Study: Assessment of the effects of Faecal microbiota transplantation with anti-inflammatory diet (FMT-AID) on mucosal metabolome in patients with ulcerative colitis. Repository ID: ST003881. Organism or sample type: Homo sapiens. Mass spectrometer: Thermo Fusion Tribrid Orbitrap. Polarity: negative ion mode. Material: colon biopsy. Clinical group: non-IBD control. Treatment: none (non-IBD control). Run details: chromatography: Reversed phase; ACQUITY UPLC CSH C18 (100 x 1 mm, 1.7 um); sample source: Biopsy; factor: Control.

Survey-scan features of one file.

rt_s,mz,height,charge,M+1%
243,352.052,1.2e5,-,-
243,351.036,7.9e4,-,-
243,399.117,7.0e4,-,-
243,461.979,6.4e4,-,-
243,415.005,6.3e4,-,-
243,235.083,5.4e4,-,-
243,387.033,5.1e4,-,-
243,345.081,5.1e4,-,-
243,406.992,4.8e4,-,-
243,381.055,3.9e4,-,-
243,427.008,3.8e4,-,-
243,610.127,3.6e4,-,-
243,293.071,2.5e4,-,-
243,417.000,2.4e4,-,-
243,641.056,2.1e4,-,-
243,341.068,1.4e4,-,-
245,403.049,2.3e5,1,13
245,325.033,2.3e5,1,11
245,390.098,7.1e4,-,-
245,479.984,6.2e4,1,47
245,401.968,5.4e4,-,-
245,393.020,2.9e4,-,-
245,320.052,2.6e4,-,-
245,465.020,2.2e4,-,-
245,391.939,2.1e4,-,-
245,419.023,1.6e4,-,-
245,348.039,1.6e4,-,-
245,434.987,1.2e4,-,-
245,428.987,1.2e4,-,-
247,471.037,3.1e4,-,-
247,251.104,1.8e4,-,-
248,627.087,1.4e5,1,18
248,418.980,7.5e4,-,-
248,240.051,7.2e4,-,-
248,313.040,7.0e4,-,-
248,339.106,5.7e4,-,-
248,372.974,5.5e4,-,-
248,441.970,3.2e4,-,-
248,163.061,3.0e4,-,-
248,649.069,2.6e4,-,-
248,124.991,2.4e4,-,-
248,391.901,1.5e4,-,-
248,388.038,1.4e4,-,-
250,419.988,7.9e4,-,-
250,412.257,3.6e4,-,-
250,320.074,2.3e4,-,-
250,408.951,2.2e4,-,-
250,237.930,2.1e4,-,-
250,373.983,1.9e4,-,-
250,462.944,1.8e4,-,-
250,240.871,1.7e4,-,-
250,651.099,1.7e4,-,-
250,320.054,1.6e4,-,-
250,344.049,1.3e4,-,-
252,347.040,8.6e4,-,-
252,528.044,5.8e4,-,-
252,487.086,5.6e4,-,-
252,529.052,5.0e4,-,-
252,189.067,4.1e4,-,-
252,382.076,3.3e4,-,-
252,275.919,2.3e4,-,-
252,199.899,1.8e4,-,-
252,365.884,1.6e4,-,-
252,298.886,1.5e4,-,-
252,191.931,1.3e4,-,-
253,251.079,2.7e5,-,-
253,492.123,1.4e5,1,20
253,295.094,1.2e5,-,-
253,315.084,9.3e4,-,-
253,488.110,7.1e4,-,-
253,565.102,6.5e4,-,-
253,547.063,6.1e4,-,-
253,328.061,5.8e4,-,-
253,527.104,5.2e4,-,-
253,241.892,5.2e4,-,-
253,206.855,4.5e4,-,-
253,574.049,3.7e4,-,-
253,260.023,3.0e4,-,-
253,210.867,2.5e4,-,-
253,137.035,2.4e4,-,-
253,418.030,2.3e4,-,-
253,142.996,1.8e4,-,-
253,237.908,1.7e4,-,-
253,130.936,1.6e4,-,-
253,303.832,1.5e4,-,-
253,252.881,1.5e4,-,-
253,166.051,1.3e4,-,-
255,447.120,2.3e5,1,16
255,303.084,5.3e4,-,-
255,101.941,4.0e4,-,-
255,162.893,3.5e4,-,-
255,194.924,3.5e4,-,-
255,288.857,3.5e4,-,-
255,242.852,3.4e4,-,-
255,320.072,3.2e4,-,-
255,187.904,2.7e4,-,-
255,159.894,2.6e4,-,-
255,315.834,2.4e4,-,-
255,248.904,2.4e4,-,-
255,265.120,2.2e4,-,-
255,504.120,2.1e4,-,-
255,241.883,1.9e4,-,-
255,591.180,1.9e4,-,-
255,275.906,1.8e4,-,-
255,143.935,1.7e4,-,-
255,418.111,1.6e4,-,-
255,173.046,1.5e4,-,-
255,220.909,1.5e4,-,-
255,234.924,1.5e4,-,-
255,291.875,1.3e4,-,-
255,187.889,1.3e4,-,-
255,139.004,1.3e4,-,-
255,641.133,1.2e4,-,-
255,133.923,1.2e4,-,-
257,239.903,2.9e5,-,-
257,285.909,1.9e5,-,-
257,225.897,1.6e5,-,-
257,278.829,9.5e4,-,-
257,303.914,9.3e4,-,-
257,233.931,7.4e4,-,-
257,343.048,7.1e4,-,-
257,280.826,6.8e4,-,-
257,275.880,5.6e4,-,-
257,219.845,4.5e4,-,-
257,227.894,4.4e4,-,-
257,404.015,4.4e4,-,-
257,307.891,3.8e4,-,-
257,469.102,3.8e4,-,-
257,440.962,3.7e4,-,-
257,301.835,3.3e4,-,-
257,290.854,3.1e4,-,-
257,173.468,3.1e4,-,-
257,220.814,2.9e4,-,-
257,236.886,2.5e4,-,-
257,211.001,2.2e4,-,-
257,360.072,1.9e4,-,-
257,375.878,1.9e4,-,-
257,210.880,1.9e4,-,-
257,233.947,1.8e4,-,-
257,309.857,1.8e4,-,-
257,400.004,1.7e4,-,-
257,190.888,1.7e4,-,-
257,420.841,1.7e4,-,-
257,202.916,1.4e4,-,-
257,394.956,1.4e4,-,-
257,311.834,1.3e4,-,-
257,376.066,1.3e4,-,-
257,226.927,1.3e4,-,-
257,208.932,1.3e4,-,-
257,136.863,1.3e4,-,-
259,186.904,2.3e5,-,-
259,142.914,1.7e5,-,-
259,173.926,1.7e5,-,-
259,164.957,1.1e5,-,-
259,433.123,8.9e4,-,-
259,176.875,8.3e4,-,-
259,410.032,8.0e4,-,-
259,78.959,8.0e4,-,-
259,255.822,7.3e4,-,-
259,257.819,7.2e4,-,-
259,335.891,6.1e4,-,-
259,163.897,5.9e4,-,-
259,371.901,5.8e4,-,-
259,261.851,4.6e4,-,-
259,228.846,4.5e4,-,-
259,265.851,4.2e4,-,-
259,352.854,4.2e4,-,-
259,119.907,4.1e4,-,-
259,353.896,4.0e4,-,-
259,146.923,4.0e4,-,-
259,310.931,3.6e4,-,-
259,163.941,3.5e4,-,-
259,238.875,3.5e4,-,-
259,401.113,3.4e4,-,-
259,252.916,3.2e4,-,-
259,260.917,2.9e4,-,-
259,418.097,2.6e4,-,-
259,259.816,2.5e4,-,-
259,164.947,2.3e4,-,-
259,203.906,2.1e4,-,-
259,178.872,2.0e4,-,-
259,165.894,2.0e4,-,-
259,328.904,1.8e4,-,-
259,251.852,1.8e4,-,-
259,289.886,1.7e4,-,-
259,224.896,1.7e4,-,-
259,244.130,1.7e4,-,-
259,196.885,1.6e4,-,-
259,148.919,1.6e4,-,-
259,356.831,1.6e4,-,-
259,375.844,1.6e4,-,-
259,240.903,1.5e4,-,-
259,421.987,1.5e4,-,-
259,183.913,1.5e4,-,-
259,482.031,1.4e4,-,-
259,105.936,1.4e4,-,-
259,158.901,1.3e4,-,-
259,241.824,1.3e4,-,-
259,121.904,1.2e4,-,-
260,145.931,2.9e5,-,-
